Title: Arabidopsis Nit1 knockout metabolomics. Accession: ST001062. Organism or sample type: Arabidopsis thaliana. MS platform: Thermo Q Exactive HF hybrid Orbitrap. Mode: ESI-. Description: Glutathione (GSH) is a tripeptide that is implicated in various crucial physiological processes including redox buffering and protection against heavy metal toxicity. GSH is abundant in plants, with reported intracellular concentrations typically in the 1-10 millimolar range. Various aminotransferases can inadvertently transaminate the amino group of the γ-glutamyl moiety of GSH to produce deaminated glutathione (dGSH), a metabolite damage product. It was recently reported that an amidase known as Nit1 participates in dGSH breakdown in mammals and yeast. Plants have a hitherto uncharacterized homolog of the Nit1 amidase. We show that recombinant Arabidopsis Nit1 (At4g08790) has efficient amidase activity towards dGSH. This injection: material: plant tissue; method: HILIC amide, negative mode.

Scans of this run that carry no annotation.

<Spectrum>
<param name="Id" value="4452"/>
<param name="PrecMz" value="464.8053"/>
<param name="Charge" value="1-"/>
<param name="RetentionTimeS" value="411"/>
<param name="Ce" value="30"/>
<mz>128.9585 212.9206 296.8844</mz>
<ab>1.000 0.035 0.015</ab>
</Spectrum>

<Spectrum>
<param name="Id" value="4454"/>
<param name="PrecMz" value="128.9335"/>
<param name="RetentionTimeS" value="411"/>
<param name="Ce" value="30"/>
<mz>54.9943 69.4870 70.3611 77.0162 92.3309 99.2884</mz>
<ab>1.000 0.915 0.984 0.991 0.942 0.926</ab>
</Spectrum>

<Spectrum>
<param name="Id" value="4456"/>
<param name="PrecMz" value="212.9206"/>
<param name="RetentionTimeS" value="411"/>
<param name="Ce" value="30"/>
<mz>128.9585</mz>
<ab>1.000</ab>
</Spectrum>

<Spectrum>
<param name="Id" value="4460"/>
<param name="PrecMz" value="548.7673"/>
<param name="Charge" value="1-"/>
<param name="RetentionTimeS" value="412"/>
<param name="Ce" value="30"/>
<mz>128.9585 128.9870 212.9204 296.8822</mz>
<ab>1.000 0.010 0.065 0.087</ab>
</Spectrum>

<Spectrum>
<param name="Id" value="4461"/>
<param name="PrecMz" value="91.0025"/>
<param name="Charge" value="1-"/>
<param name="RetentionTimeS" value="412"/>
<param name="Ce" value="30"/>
<mz>57.0250 74.5804 79.7031</mz>
<ab>0.890 1.000 0.869</ab>
</Spectrum>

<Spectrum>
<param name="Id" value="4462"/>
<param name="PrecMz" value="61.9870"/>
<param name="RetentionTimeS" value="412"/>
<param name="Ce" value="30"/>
<mz>61.9870</mz>
<ab>1.000</ab>
</Spectrum>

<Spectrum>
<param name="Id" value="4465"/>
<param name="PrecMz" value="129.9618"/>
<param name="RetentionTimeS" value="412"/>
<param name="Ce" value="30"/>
<mz>51.0949 81.0382 104.1360</mz>
<ab>0.793 0.932 1.000</ab>
</Spectrum>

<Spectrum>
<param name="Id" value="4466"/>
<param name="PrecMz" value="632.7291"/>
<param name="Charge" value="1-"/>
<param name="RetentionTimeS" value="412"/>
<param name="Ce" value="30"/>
<mz>128.9585 212.9207 296.8827 380.8457</mz>
<ab>1.000 0.082 0.175 0.015</ab>
</Spectrum>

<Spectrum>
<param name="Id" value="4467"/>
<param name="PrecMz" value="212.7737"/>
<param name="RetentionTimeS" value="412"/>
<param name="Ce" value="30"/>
<mz>128.9585</mz>
<ab>1.000</ab>
</Spectrum>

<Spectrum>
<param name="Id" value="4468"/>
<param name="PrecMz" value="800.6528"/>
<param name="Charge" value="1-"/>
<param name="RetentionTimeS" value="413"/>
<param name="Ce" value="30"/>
<mz>128.9585 212.9206 296.8825 380.8441</mz>
<ab>1.000 0.090 0.241 0.091</ab>
</Spectrum>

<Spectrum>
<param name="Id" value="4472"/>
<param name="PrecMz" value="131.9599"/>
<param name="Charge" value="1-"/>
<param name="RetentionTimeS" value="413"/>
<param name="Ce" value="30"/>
<mz>81.3538 101.8624 123.5285</mz>
<ab>0.784 0.798 1.000</ab>
</Spectrum>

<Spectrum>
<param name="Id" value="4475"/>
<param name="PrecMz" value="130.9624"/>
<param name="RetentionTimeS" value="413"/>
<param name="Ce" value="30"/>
<mz>60.0020 76.0050 78.9612 84.8663 90.9846 102.0134 109.8897 114.9073 116.1523 121.9305</mz>
<ab>0.854 0.891 0.937 0.860 0.890 0.859 0.850 0.849 0.945 1.000</ab>
</Spectrum>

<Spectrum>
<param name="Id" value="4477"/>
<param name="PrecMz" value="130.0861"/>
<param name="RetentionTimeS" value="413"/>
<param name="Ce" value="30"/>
<mz>51.0502 130.0864</mz>
<ab>0.056 1.000</ab>
</Spectrum>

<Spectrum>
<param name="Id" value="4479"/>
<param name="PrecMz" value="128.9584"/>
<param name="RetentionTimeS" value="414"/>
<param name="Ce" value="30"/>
<mz>67.9720 73.2922 86.3696</mz>
<ab>1.000 0.982 0.864</ab>
</Spectrum>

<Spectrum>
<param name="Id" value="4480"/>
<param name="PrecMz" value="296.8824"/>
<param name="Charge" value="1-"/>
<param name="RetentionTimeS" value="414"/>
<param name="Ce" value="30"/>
<mz>128.9586 213.2251</mz>
<ab>1.000 0.029</ab>
</Spectrum>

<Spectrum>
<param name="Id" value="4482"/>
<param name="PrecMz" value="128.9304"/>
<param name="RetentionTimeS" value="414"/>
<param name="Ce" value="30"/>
<mz>107.9702 110.5812</mz>
<ab>1.000 0.874</ab>
</Spectrum>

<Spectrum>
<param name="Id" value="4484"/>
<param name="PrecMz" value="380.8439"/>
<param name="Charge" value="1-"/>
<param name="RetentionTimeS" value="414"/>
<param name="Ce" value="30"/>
<mz>128.9585 128.9813 212.9210 218.4734</mz>
<ab>1.000 0.011 0.015 0.012</ab>
</Spectrum>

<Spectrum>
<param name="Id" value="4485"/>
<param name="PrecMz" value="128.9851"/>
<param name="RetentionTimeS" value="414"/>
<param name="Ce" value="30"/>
<mz>65.5923 75.2764 81.8097 102.0473</mz>
<ab>0.876 1.000 0.796 0.941</ab>
</Spectrum>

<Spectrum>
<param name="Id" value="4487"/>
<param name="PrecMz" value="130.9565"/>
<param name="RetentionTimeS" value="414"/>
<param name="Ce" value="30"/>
<mz>55.7476 63.9592 68.3457 85.8317 92.1057 110.4221</mz>
<ab>0.859 0.804 0.767 0.908 1.000 0.825</ab>
</Spectrum>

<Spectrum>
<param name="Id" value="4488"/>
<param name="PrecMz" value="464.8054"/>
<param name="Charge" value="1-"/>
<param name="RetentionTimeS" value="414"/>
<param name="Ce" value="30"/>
<mz>128.9355 128.9585 212.9208 296.8831</mz>
<ab>0.012 1.000 0.036 0.016</ab>
</Spectrum>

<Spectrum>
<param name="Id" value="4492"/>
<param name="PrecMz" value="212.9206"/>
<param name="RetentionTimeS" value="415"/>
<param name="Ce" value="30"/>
<mz>82.8912 128.9586 159.8097</mz>
<ab>0.016 1.000 0.016</ab>
</Spectrum>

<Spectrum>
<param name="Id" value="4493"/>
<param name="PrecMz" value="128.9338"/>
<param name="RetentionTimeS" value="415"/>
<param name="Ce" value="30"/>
<mz>53.4347 68.0548 120.4706</mz>
<ab>0.920 0.815 1.000</ab>
</Spectrum>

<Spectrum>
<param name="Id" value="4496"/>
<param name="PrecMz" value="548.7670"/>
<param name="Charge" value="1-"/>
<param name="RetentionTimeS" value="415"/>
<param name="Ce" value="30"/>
<mz>128.9586 212.9208 296.8811 304.2527</mz>
<ab>1.000 0.067 0.070 0.016</ab>
</Spectrum>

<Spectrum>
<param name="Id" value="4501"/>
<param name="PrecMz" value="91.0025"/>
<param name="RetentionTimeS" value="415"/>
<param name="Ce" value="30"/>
<mz>53.5073</mz>
<ab>1.000</ab>
</Spectrum>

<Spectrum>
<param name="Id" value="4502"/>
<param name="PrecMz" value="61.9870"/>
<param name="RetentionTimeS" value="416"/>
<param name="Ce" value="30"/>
<mz>61.9871</mz>
<ab>1.000</ab>
</Spectrum>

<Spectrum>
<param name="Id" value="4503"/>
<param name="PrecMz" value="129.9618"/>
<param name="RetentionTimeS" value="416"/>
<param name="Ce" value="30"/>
<mz>60.7366 61.9866 63.7218 64.4574 69.7415 72.8058</mz>
<ab>0.794 0.909 1.000 0.811 0.971 0.839</ab>
</Spectrum>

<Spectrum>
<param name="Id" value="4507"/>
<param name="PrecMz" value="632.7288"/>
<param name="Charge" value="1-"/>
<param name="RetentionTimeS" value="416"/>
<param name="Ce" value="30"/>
<mz>128.9585 212.9205 296.8824 590.2139</mz>
<ab>1.000 0.055 0.138 0.011</ab>
</Spectrum>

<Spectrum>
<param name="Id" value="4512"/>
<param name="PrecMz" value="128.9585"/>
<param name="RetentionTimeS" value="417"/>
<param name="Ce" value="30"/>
<mz>75.2907 84.4552 109.4404</mz>
<ab>1.000 0.963 0.961</ab>
</Spectrum>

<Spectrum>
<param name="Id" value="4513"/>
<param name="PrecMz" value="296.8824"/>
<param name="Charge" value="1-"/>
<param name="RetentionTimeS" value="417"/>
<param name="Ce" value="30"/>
<mz>128.9585 218.2186 218.2394</mz>
<ab>1.000 0.011 0.012</ab>
</Spectrum>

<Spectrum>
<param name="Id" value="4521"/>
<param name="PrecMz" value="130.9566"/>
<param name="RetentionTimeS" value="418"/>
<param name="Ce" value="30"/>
<mz>50.9568 59.9231 71.9997 73.0746 75.9817 79.0910 83.1031 95.9546 109.1350 126.9204</mz>
<ab>0.948 0.899 0.986 0.912 0.915 0.924 0.932 1.000 0.902 0.896</ab>
</Spectrum>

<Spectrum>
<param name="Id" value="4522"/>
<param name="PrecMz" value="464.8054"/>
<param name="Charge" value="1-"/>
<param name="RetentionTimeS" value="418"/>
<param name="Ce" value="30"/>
<mz>128.9585 212.9204</mz>
<ab>1.000 0.038</ab>
</Spectrum>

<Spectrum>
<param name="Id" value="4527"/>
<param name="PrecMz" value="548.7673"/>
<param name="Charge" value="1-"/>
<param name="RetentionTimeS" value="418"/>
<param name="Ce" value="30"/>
<mz>128.9585 212.9199 296.8824</mz>
<ab>1.000 0.062 0.080</ab>
</Spectrum>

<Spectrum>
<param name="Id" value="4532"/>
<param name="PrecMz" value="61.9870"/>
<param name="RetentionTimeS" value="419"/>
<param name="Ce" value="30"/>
<mz>61.9870</mz>
<ab>1.000</ab>
</Spectrum>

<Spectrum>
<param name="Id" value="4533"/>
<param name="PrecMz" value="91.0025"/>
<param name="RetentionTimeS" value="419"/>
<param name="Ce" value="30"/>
<mz>51.4666 54.5789 54.8009 71.0686</mz>
<ab>0.843 1.000 0.878 0.833</ab>
</Spectrum>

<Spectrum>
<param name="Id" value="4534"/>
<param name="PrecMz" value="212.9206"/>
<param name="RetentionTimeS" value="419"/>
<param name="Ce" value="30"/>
<mz>51.6719 57.4537 60.0701 92.3901 112.3042 128.9586</mz>
<ab>0.041 0.046 0.048 0.047 0.045 1.000</ab>
</Spectrum>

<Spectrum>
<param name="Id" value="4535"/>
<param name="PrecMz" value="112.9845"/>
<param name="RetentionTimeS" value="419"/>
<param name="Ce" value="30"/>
<mz>83.1369 85.0283 108.9165</mz>
<ab>0.572 1.000 0.574</ab>
</Spectrum>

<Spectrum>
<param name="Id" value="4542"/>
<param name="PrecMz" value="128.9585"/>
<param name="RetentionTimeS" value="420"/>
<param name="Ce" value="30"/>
<mz>57.5498 67.0176 73.9599 113.7255 126.6840</mz>
<ab>0.664 1.000 0.797 0.821 0.816</ab>
</Spectrum>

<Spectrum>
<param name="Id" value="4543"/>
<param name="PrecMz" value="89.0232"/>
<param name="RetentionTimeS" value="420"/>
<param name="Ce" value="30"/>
<mz>53.1465 59.0124 81.3979 89.0234</mz>
<ab>0.122 0.188 0.143 1.000</ab>
</Spectrum>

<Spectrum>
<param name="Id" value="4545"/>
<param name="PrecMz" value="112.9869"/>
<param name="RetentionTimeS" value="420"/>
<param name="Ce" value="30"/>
<mz>55.4865 58.2749 66.8203 85.0282 85.0457</mz>
<ab>0.486 0.580 0.511 1.000 0.526</ab>
</Spectrum>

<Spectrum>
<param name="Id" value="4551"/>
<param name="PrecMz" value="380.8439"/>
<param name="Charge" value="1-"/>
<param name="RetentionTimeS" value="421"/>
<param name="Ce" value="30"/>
<mz>128.9586 171.8737</mz>
<ab>1.000 0.011</ab>
</Spectrum>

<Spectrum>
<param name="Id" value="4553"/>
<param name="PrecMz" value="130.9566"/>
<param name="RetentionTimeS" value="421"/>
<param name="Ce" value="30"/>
<mz>53.1507 53.6181 69.5524 76.7483 89.1192 118.7838 121.6666</mz>
<ab>1.000 0.917 0.786 0.878 0.875 0.879 0.788</ab>
</Spectrum>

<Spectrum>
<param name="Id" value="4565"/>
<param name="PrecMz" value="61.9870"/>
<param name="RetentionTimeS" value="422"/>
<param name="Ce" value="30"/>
<mz>61.9870</mz>
<ab>1.000</ab>
</Spectrum>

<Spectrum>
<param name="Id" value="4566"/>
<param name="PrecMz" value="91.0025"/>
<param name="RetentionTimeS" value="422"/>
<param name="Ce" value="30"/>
<mz>57.7242 58.3372 64.8776 65.2941</mz>
<ab>0.925 0.934 1.000 0.885</ab>
</Spectrum>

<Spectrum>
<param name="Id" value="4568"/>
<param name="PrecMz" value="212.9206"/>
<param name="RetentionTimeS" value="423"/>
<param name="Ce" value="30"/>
<mz>50.0500 64.9690 128.9584 149.1156</mz>
<ab>0.077 0.114 1.000 0.154</ab>
</Spectrum>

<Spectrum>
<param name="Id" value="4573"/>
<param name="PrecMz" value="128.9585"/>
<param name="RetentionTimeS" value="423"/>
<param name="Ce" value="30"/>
<mz>59.4631 67.0176 77.7199 87.2527</mz>
<ab>0.970 1.000 0.787 0.906</ab>
</Spectrum>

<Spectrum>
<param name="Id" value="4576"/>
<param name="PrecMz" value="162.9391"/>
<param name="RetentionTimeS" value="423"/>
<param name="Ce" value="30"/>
<mz>61.9871</mz>
<ab>1.000</ab>
</Spectrum>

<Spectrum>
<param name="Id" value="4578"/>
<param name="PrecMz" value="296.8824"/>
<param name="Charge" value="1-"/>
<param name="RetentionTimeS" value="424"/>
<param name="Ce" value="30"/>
<mz>60.6461 97.2808 98.3958 110.6409 128.9585 193.8447 226.8692</mz>
<ab>0.015 0.013 0.015 0.016 1.000 0.016 0.016</ab>
</Spectrum>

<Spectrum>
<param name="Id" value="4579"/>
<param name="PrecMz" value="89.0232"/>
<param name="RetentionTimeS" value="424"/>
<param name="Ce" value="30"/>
<mz>59.0127 62.0290 83.5754 89.0232</mz>
<ab>0.210 0.121 0.110 1.000</ab>
</Spectrum>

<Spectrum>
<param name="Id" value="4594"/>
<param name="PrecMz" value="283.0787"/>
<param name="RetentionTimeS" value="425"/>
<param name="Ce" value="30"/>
<mz>61.9870 112.9846 150.0413</mz>
<ab>1.000 0.028 0.027</ab>
</Spectrum>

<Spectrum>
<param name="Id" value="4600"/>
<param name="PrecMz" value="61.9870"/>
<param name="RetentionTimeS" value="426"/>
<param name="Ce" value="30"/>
<mz>61.9870</mz>
<ab>1.000</ab>
</Spectrum>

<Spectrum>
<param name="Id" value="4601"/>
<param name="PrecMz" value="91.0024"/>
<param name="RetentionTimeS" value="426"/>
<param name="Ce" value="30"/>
<mz>50.1916 66.7331 85.3248</mz>
<ab>0.967 0.958 1.000</ab>
</Spectrum>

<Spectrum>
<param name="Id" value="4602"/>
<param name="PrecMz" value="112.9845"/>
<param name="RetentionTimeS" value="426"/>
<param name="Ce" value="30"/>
<mz>54.4941 54.6035 55.3392 56.7446 71.1419 85.0281 110.6033</mz>
<ab>0.704 0.718 0.833 0.729 0.709 1.000 0.775</ab>
</Spectrum>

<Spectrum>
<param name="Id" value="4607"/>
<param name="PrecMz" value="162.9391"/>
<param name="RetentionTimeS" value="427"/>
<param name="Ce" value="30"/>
<mz>61.9870</mz>
<ab>1.000</ab>
</Spectrum>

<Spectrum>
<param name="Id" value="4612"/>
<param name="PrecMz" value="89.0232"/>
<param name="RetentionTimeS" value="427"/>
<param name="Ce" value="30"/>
<mz>50.0909 55.4880 58.3674 59.0126 63.2172 83.7842 89.0232</mz>
<ab>0.145 0.104 0.120 0.135 0.111 0.101 1.000</ab>
</Spectrum>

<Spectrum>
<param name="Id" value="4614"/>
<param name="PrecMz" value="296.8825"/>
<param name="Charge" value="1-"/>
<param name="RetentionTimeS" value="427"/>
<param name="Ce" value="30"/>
<mz>51.8661 53.4680 60.4727 77.4769 110.3983 128.9585 214.6991</mz>
<ab>0.025 0.020 0.022 0.019 0.020 1.000 0.115</ab>
</Spectrum>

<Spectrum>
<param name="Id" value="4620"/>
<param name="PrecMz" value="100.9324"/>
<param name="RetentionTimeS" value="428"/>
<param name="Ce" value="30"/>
<mz>52.0716 56.0034 59.0126 73.0283 100.9324</mz>
<ab>0.074 0.074 0.275 0.149 1.000</ab>
</Spectrum>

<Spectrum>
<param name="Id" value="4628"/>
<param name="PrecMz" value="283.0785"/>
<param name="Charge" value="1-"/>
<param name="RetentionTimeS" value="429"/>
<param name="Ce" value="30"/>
<mz>61.9870 112.9842 124.9229</mz>
<ab>1.000 0.040 0.010</ab>
</Spectrum>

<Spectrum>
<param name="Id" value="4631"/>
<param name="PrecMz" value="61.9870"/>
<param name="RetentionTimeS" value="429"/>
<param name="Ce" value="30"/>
<mz>61.9870</mz>
<ab>1.000</ab>
</Spectrum>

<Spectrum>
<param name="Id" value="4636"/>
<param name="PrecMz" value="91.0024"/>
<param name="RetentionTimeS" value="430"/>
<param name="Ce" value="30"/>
<mz>64.6316 70.3593 79.2355</mz>
<ab>0.916 0.979 1.000</ab>
</Spectrum>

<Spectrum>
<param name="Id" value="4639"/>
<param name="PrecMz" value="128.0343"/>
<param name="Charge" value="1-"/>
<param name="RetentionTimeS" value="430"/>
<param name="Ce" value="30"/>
<mz>82.0284 128.0343</mz>
<ab>0.010 1.000</ab>
</Spectrum>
